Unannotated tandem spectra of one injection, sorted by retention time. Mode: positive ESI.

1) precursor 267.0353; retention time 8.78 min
Ion m/z: 72.956,73.047,91.058,131.071,229.002,252.984,267.032
Int.: 0.164,0.792,1.000,0.181,0.316,0.237,0.262

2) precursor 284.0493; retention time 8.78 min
Ion m/z: 73.047,91.058,93.055,155.042,227.047,267.995,269.978,270.001,284.051
Int.: 0.270,0.209,0.106,0.118,0.117,0.131,1.000,0.431,0.260

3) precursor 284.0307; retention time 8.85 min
Ion m/z: 71.930,73.047,91.058,93.054,101.077,102.875,177.883,269.978,270.001
Int.: 0.099,0.134,0.243,0.151,0.089,0.090,0.123,1.000,0.376

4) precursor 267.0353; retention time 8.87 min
Ion m/z: 73.047,91.058,229.001
Int.: 0.580,1.000,0.326

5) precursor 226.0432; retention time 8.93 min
Ion m/z: 86.060,97.065,198.131,210.031,226.043
Int.: 0.138,0.061,0.135,0.048,1.000

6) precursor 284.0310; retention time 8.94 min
Ion m/z: 73.047,74.047,91.058,93.054,220.255,268.021,269.973
Int.: 0.115,0.086,0.192,0.093,0.072,0.094,1.000

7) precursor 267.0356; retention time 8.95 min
Ion m/z: 73.047,91.058,126.973,192.152,227.022,229.002,252.983,265.019,267.032
Int.: 0.681,1.000,0.101,0.107,0.097,0.348,0.199,0.191,0.213

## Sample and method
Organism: Bacillus subtilis
Treatment: sulfadimethoxine
Project: ChemProp2-Xenobiotic Metabolism
